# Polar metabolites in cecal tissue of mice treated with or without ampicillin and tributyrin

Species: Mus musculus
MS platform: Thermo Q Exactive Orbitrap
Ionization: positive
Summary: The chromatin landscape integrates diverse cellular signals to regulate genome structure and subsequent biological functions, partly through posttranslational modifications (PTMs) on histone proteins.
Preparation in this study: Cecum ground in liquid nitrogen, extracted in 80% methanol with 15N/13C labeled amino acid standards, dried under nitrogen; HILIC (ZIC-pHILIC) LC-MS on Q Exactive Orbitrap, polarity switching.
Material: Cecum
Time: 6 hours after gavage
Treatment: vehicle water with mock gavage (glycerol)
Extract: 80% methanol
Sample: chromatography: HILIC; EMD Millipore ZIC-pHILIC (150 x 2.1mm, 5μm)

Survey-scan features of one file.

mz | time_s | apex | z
489.213 | 438 | 3.3e7 | 1
139.050 | 441 | 2.2e6 | 1
104.107 | 441 | 9.8e5 | 1
121.039 | 441 | 6.9e5 | 1
114.066 | 445 | 2.1e7 | 1
335.175 | 447 | 2.2e6 | 1
194.085 | 450 | 7.6e5 | 1
222.116 | 458 | 2.2e8 | 1
140.038 | 458 | 1.0e6 | -
55.054 | 458 | 9.5e5 | -
83.085 | 460 | 8.4e5 | -
443.224 | 460 | 1.2e8 | 1
664.332 | 460 | 3.6e7 | 1
681.359 | 460 | 1.2e6 | 1
225.115 | 461 | 9.0e5 | -
686.314 | 469 | 2.5e6 | 1
465.206 | 469 | 8.2e5 | 1
325.179 | 471 | 1.0e6 | -
158.118 | 472 | 4.4e6 | 1
260.072 | 474 | 6.3e5 | 1
130.159 | 476 | 1.5e6 | 1
61.040 | 482 | 3.2e7 | 1
121.072 | 484 | 1.3e6 | -
218.139 | 486 | 1.3e7 | 1
100.076 | 488 | 6.0e5 | -
166.123 | 495 | 1.1e6 | 1
137.046 | 501 | 7.9e7 | 1
138.043 | 501 | 1.2e6 | 1
273.084 | 501 | 1.0e6 | 1
295.066 | 501 | 9.3e5 | 1
159.028 | 503 | 4.0e6 | 1
175.002 | 503 | 3.8e6 | -
240.109 | 503 | 1.9e6 | 1
190.107 | 503 | 1.2e6 | -
171.113 | 505 | 3.0e6 | -
194.085 | 509 | 1.4e6 | 1
144.102 | 511 | 9.5e6 | 1
132.102 | 511 | 1.0e6 | -
76.076 | 513 | 7.0e6 | 1
90.055 | 515 | 7.5e5 | -
100.076 | 530 | 7.2e5 | 1
104.070 | 532 | 8.8e6 | 1
100.112 | 532 | 1.0e6 | -
212.095 | 534 | 6.6e6 | -
127.073 | 534 | 2.0e6 | -
86.060 | 534 | 9.4e5 | -
239.139 | 534 | 9.0e5 | 1
130.086 | 540 | 1.3e6 | -
58.065 | 542 | 2.8e6 | -
112.050 | 542 | 1.2e6 | -
250.051 | 542 | 1.2e6 | -
102.128 | 542 | 1.1e6 | -
262.165 | 542 | 1.1e6 | -
234.077 | 542 | 8.1e5 | -
90.055 | 542 | 7.8e5 | -
166.086 | 545 | 7.6e6 | 1
176.113 | 545 | 3.4e6 | -
146.117 | 547 | 2.1e6 | -
59.073 | 547 | 1.7e6 | -
120.081 | 547 | 1.4e6 | -
118.122 | 547 | 6.4e5 | -
118.128 | 549 | 8.4e5 | -
257.147 | 551 | 1.5e6 | -
156.042 | 551 | 7.4e5 | -
204.123 | 553 | 1.6e8 | 1
321.202 | 553 | 3.0e6 | 1
72.983 | 553 | 1.5e6 | -
273.121 | 553 | 6.5e5 | -
235.165 | 555 | 4.0e7 | 1
85.028 | 555 | 1.8e6 | -
118.044 | 555 | 8.1e5 | -
140.068 | 557 | 7.8e5 | -
118.086 | 559 | 1.0e9 | 1
58.065 | 559 | 6.2e6 | -
119.083 | 559 | 3.6e6 | -
72.982 | 559 | 2.8e6 | -
86.096 | 559 | 1.4e6 | -
263.197 | 559 | 9.1e5 | -
146.117 | 561 | 6.9e7 | 1
87.044 | 561 | 2.7e6 | -
59.073 | 561 | 1.8e6 | -
118.045 | 562 | 6.7e5 | -
92.110 | 564 | 1.1e6 | -
72.982 | 566 | 1.5e6 | -
132.102 | 568 | 2.6e7 | 1
220.118 | 568 | 9.6e6 | 1
139.119 | 568 | 6.6e6 | -
86.096 | 568 | 6.4e6 | 1
90.091 | 568 | 1.4e6 | -
130.086 | 568 | 8.4e5 | -
171.113 | 574 | 2.8e6 | -
194.085 | 574 | 1.6e6 | 1
61.040 | 574 | 8.6e5 | -
144.618 | 576 | 1.0e7 | -
122.096 | 576 | 8.6e6 | 1
288.228 | 576 | 2.2e6 | -
190.107 | 576 | 1.7e6 | -
145.119 | 576 | 1.4e6 | -
102.128 | 576 | 1.0e6 | -
537.169 | 578 | 3.0e6 | 1
137.046 | 580 | 4.7e7 | 1
269.088 | 580 | 1.8e7 | 1
138.043 | 580 | 6.6e5 | -
559.151 | 580 | 3.1e6 | 1
575.125 | 580 | 1.2e6 | 1
307.044 | 582 | 2.3e6 | -
291.070 | 582 | 1.4e6 | 1
372.151 | 582 | 8.5e5 | 1
86.060 | 583 | 1.2e6 | -
239.139 | 583 | 8.7e5 | 1
248.149 | 587 | 4.6e6 | 1
123.055 | 589 | 6.5e5 | -
132.102 | 591 | 2.1e7 | 1
139.119 | 591 | 9.2e6 | 1
86.096 | 591 | 6.6e6 | 1
138.055 | 591 | 5.2e6 | 1
92.110 | 591 | 2.6e6 | -
114.055 | 603 | 8.7e5 | -
158.154 | 603 | 7.2e5 | 1
162.076 | 605 | 1.1e7 | 1
88.076 | 605 | 2.2e6 | -
141.066 | 605 | 1.3e6 | 1
116.070 | 605 | 1.0e6 | 1
130.050 | 605 | 7.9e5 | 1
150.112 | 606 | 7.7e5 | 1
224.113 | 606 | 6.2e5 | 1
173.128 | 608 | 1.7e6 | 1
90.055 | 608 | 7.1e5 | -
114.055 | 612 | 1.2e6 | 1
132.065 | 612 | 1.0e6 | 1
129.138 | 614 | 9.3e5 | 1
244.093 | 616 | 3.1e6 | 1
88.112 | 616 | 2.3e6 | 1
487.179 | 616 | 1.2e6 | 1
112.050 | 618 | 3.4e6 | 1
282.049 | 620 | 7.8e5 | 1
266.075 | 620 | 7.0e5 | 1
178.134 | 624 | 1.0e6 | 1
108.081 | 626 | 1.8e6 | 1
214.091 | 630 | 6.5e5 | -
104.070 | 631 | 1.9e7 | 1
150.058 | 631 | 1.6e7 | 1
156.072 | 631 | 8.0e6 | -
133.032 | 631 | 2.0e6 | 1
282.120 | 631 | 1.0e6 | 1
190.012 | 631 | 8.6e5 | 1
138.049 | 631 | 8.5e5 | -
109.063 | 631 | 7.0e5 | -
212.095 | 633 | 1.4e7 | 1
205.097 | 633 | 2.6e6 | 1
166.072 | 633 | 9.5e5 | 1
188.071 | 633 | 8.6e5 | 1
250.051 | 637 | 3.1e6 | -
234.077 | 637 | 2.0e6 | 1
115.123 | 641 | 1.4e6 | 1
130.086 | 647 | 5.8e6 | 1
148.097 | 647 | 8.0e5 | 1
74.096 | 649 | 3.7e6 | 1
136.062 | 649 | 7.0e5 | -
160.097 | 657 | 2.0e6 | 1
242.115 | 659 | 7.4e5 | -
118.086 | 661 | 2.0e7 | 1
72.081 | 661 | 2.7e6 | -
277.089 | 661 | 1.2e6 | -
293.063 | 661 | 8.6e5 | -
116.070 | 662 | 1.4e8 | 1
122.084 | 662 | 2.4e7 | -
100.112 | 662 | 8.4e6 | 1
70.065 | 662 | 4.9e6 | 1
124.100 | 662 | 3.0e6 | -
75.075 | 662 | 9.7e5 | -
121.081 | 662 | 9.4e5 | -
77.091 | 662 | 7.1e5 | -
58.065 | 664 | 2.1e6 | -
104.107 | 666 | 7.2e8 | 1
105.110 | 666 | 3.9e7 | 1
72.983 | 666 | 1.9e6 | -
105.104 | 668 | 2.3e6 | -
203.139 | 670 | 2.1e6 | 1
101.107 | 670 | 1.1e6 | -
60.081 | 674 | 1.3e7 | 1
86.096 | 674 | 2.5e6 | 1
284.099 | 678 | 1.5e6 | 1
186.087 | 678 | 1.5e6 | 1
267.134 | 678 | 1.4e6 | 1
322.055 | 678 | 1.2e6 | 1
87.092 | 678 | 1.1e6 | -
126.102 | 678 | 9.7e5 | -
152.057 | 678 | 6.7e5 | -
306.081 | 678 | 5.9e5 | 1
164.092 | 680 | 6.5e5 | -
170.092 | 684 | 2.1e6 | 1
143.081 | 684 | 8.0e5 | -
90.091 | 686 | 1.3e7 | 1
146.081 | 688 | 1.9e6 | 1
106.086 | 693 | 1.1e7 | 1
58.065 | 693 | 2.2e6 | -
72.983 | 693 | 1.1e6 | -
162.112 | 695 | 4.3e8 | 1
137.071 | 695 | 1.0e6 | -
59.073 | 695 | 8.1e5 | -
160.133 | 697 | 3.8e7 | 1
163.110 | 697 | 1.5e6 | -
72.984 | 697 | 1.2e6 | -
164.119 | 699 | 6.6e5 | -
141.066 | 699 | 6.2e5 | -
59.061 | 701 | 2.8e7 | 1
146.118 | 701 | 2.6e7 | 1
151.035 | 705 | 1.4e6 | 1
104.107 | 707 | 6.1e6 | -
144.982 | 707 | 2.9e6 | -
146.980 | 707 | 1.4e6 | -
122.081 | 709 | 5.6e7 | 1
333.169 | 709 | 7.4e5 | 1
190.107 | 711 | 2.0e6 | 1
136.062 | 711 | 7.7e5 | -
131.118 | 723 | 6.1e5 | 1
118.086 | 725 | 1.1e7 | 1
212.095 | 725 | 8.9e6 | 1
250.051 | 725 | 2.3e6 | 1
86.060 | 725 | 1.3e6 | 1
234.077 | 725 | 9.5e5 | 1
100.076 | 725 | 8.0e5 | 1
182.081 | 729 | 2.2e6 | 1
192.108 | 729 | 1.3e6 | -
137.071 | 732 | 1.8e7 | 1
139.050 | 732 | 2.9e6 | 1
76.076 | 738 | 9.3e5 | 1
120.102 | 738 | 6.0e5 | 1
160.076 | 744 | 1.6e7 | 1
177.102 | 744 | 1.2e7 | 1
388.190 | 744 | 5.9e5 | 1
175.108 | 748 | 1.8e6 | 1
90.055 | 754 | 2.0e6 | 1
170.092 | 754 | 1.3e6 | 1
127.050 | 758 | 6.8e5 | 1
59.061 | 760 | 1.3e6 | 1
239.139 | 766 | 7.1e5 | -
234.077 | 768 | 9.9e5 | 1
280.092 | 774 | 6.0e6 | 1
296.066 | 774 | 5.0e6 | 1
491.180 | 774 | 7.9e5 | 1
284.106 | 777 | 3.6e6 | 1
362.084 | 777 | 2.0e6 | -
283.110 | 777 | 8.4e5 | -
86.096 | 777 | 6.2e5 | -
537.195 | 778 | 1.3e7 | 1
469.198 | 778 | 7.2e5 | 1
258.110 | 779 | 2.9e8 | 1
262.103 | 779 | 5.5e6 | 2
104.107 | 779 | 4.1e6 | 1
125.000 | 779 | 9.7e5 | -
553.169 | 779 | 6.3e6 | 1
526.198 | 779 | 2.3e6 | 2
654.749 | 779 | 1.9e6 | 2
665.746 | 779 | 6.3e5 | 2
515.213 | 781 | 2.9e7 | 1
794.297 | 781 | 5.4e6 | 1
810.271 | 781 | 1.4e6 | 1
523.199 | 781 | 1.3e6 | 1
772.315 | 781 | 1.2e6 | 1
261.605 | 783 | 1.4e6 | -
72.984 | 785 | 2.7e6 | -
646.282 | 785 | 2.2e6 | 1
389.179 | 787 | 7.3e6 | 1
230.096 | 787 | 1.7e6 | -
668.264 | 787 | 1.4e6 | 1
520.249 | 789 | 6.3e5 | 1
132.077 | 790 | 1.4e9 | 1
133.074 | 790 | 1.5e7 | -
263.146 | 790 | 1.2e7 | 1
72.055 | 790 | 1.1e6 | -
87.079 | 790 | 9.9e5 | -
57.045 | 790 | 7.9e5 | -
132.126 | 792 | 1.2e6 | -
134.083 | 794 | 1.2e6 | -
79.021 | 794 | 7.0e5 | -
132.027 | 796 | 9.8e5 | -
170.033 | 798 | 1.4e6 | -
154.059 | 798 | 1.2e6 | -
129.066 | 804 | 1.5e6 | -
217.129 | 804 | 7.2e5 | -
90.055 | 808 | 7.1e7 | 1
94.062 | 808 | 9.3e5 | -
234.077 | 808 | 9.1e5 | -
120.065 | 809 | 1.1e7 | 1
102.055 | 809 | 1.6e6 | 1
168.077 | 809 | 1.6e6 | 1
250.051 | 809 | 1.4e6 | -
125.076 | 811 | 1.6e6 | -
74.060 | 811 | 1.0e6 | 1
146.092 | 817 | 5.8e6 | 1
189.123 | 817 | 1.3e6 | 1
262.129 | 817 | 1.2e6 | 1
79.021 | 817 | 6.4e5 | -
247.058 | 819 | 6.0e5 | 1
156.077 | 821 | 1.8e7 | 1
165.088 | 821 | 6.3e6 | -
190.107 | 821 | 9.7e5 | 1
110.071 | 823 | 1.1e6 | 1
259.092 | 823 | 7.5e5 | 1
110.027 | 825 | 2.6e6 | 1
349.118 | 825 | 9.7e5 | 1
239.139 | 829 | 7.9e5 | 1
773.077 | 835 | 7.5e5 | 1
104.070 | 837 | 2.3e7 | 1
86.060 | 837 | 3.8e6 | 1
87.044 | 837 | 3.7e6 | 1
118.086 | 844 | 7.7e6 | 1
100.076 | 844 | 7.5e5 | -
225.123 | 844 | 6.8e5 | 1
147.076 | 846 | 1.3e8 | 1
126.022 | 846 | 1.1e8 | 1
130.050 | 846 | 3.9e7 | 1
84.044 | 846 | 4.8e6 | -
251.037 | 846 | 4.7e6 | 1
167.048 | 846 | 3.5e6 | 1
127.025 | 846 | 2.5e6 | -
101.071 | 846 | 2.4e6 | 1
176.092 | 846 | 1.9e6 | 1
143.048 | 846 | 1.9e6 | -
171.076 | 846 | 1.3e6 | 1
108.011 | 846 | 1.0e6 | -
148.073 | 846 | 9.9e5 | -
72.984 | 846 | 7.1e5 | -
120.102 | 846 | 6.9e5 | -
501.066 | 846 | 1.1e6 | 1
588.310 | 846 | 1.1e6 | 1
626.080 | 846 | 9.1e5 | 1
127.021 | 848 | 8.8e5 | -
198.124 | 856 | 8.3e5 | 1
773.077 | 858 | 7.8e5 | 1
304.150 | 859 | 1.1e6 | 1
118.061 | 861 | 8.0e6 | 1
62.060 | 861 | 3.8e6 | 1
170.058 | 861 | 1.6e6 | 1
76.039 | 867 | 6.1e6 | 1
133.061 | 869 | 4.4e6 | 1
250.051 | 869 | 6.2e5 | -
100.112 | 875 | 1.2e6 | 1
212.095 | 877 | 1.4e7 | 1
332.562 | 879 | 2.1e6 | 2
261.144 | 879 | 7.5e5 | 1
216.063 | 881 | 8.0e6 | 1
123.055 | 881 | 2.9e6 | 1
136.062 | 881 | 1.0e6 | -
664.116 | 881 | 1.0e7 | 1
106.050 | 883 | 3.6e6 | -
559.158 | 885 | 3.3e6 | 1
695.133 | 887 | 6.6e5 | 1
176.103 | 888 | 5.6e7 | 1
159.076 | 888 | 1.7e7 | 1
348.070 | 888 | 1.6e7 | 1
113.071 | 888 | 1.0e6 | 1
177.100 | 888 | 6.6e5 | -
399.144 | 896 | 1.6e6 | 1
308.091 | 898 | 1.4e7 | 1
330.073 | 898 | 1.1e6 | 1
346.047 | 898 | 7.8e5 | 1
79.021 | 900 | 6.8e5 | -
531.137 | 900 | 8.5e5 | 1
513.140 | 902 | 8.3e5 | 1
550.206 | 908 | 7.6e5 | 1
184.073 | 910 | 3.4e8 | 1
367.139 | 910 | 1.9e7 | 1
262.051 | 910 | 1.9e6 | -
58.065 | 910 | 1.4e6 | -
206.055 | 912 | 2.0e6 | -
185.071 | 912 | 1.2e6 | -
152.127 | 912 | 1.1e6 | -
72.984 | 912 | 7.2e5 | -
395.161 | 912 | 7.1e5 | 1
86.096 | 912 | 6.6e5 | -
79.021 | 913 | 6.8e5 | -
72.985 | 915 | 8.3e5 | -
151.626 | 917 | 6.7e6 | 2
148.060 | 919 | 1.3e8 | 1
130.050 | 919 | 1.7e7 | 1
84.044 | 919 | 7.0e6 | 1
102.055 | 919 | 6.7e6 | 1
222.029 | 919 | 2.0e6 | 1
154.074 | 919 | 9.5e5 | -
104.107 | 919 | 7.3e5 | -
149.058 | 919 | 6.3e5 | -
260.197 | 921 | 1.6e6 | 1
190.071 | 921 | 1.2e6 | -
79.021 | 923 | 6.9e5 | -
162.076 | 933 | 2.9e6 | 1
250.051 | 935 | 1.2e6 | 1
134.045 | 936 | 1.8e7 | 1
88.039 | 936 | 2.9e6 | 1
285.119 | 936 | 1.8e6 | -
116.034 | 936 | 1.0e6 | 1
511.097 | 937 | 6.5e5 | 1
489.115 | 939 | 5.1e6 | 1
276.119 | 948 | 1.0e6 | 1
173.021 | 950 | 2.6e6 | 1
205.082 | 950 | 1.7e6 | 1
98.984 | 950 | 6.3e5 | -
560.079 | 952 | 1.4e6 | 1
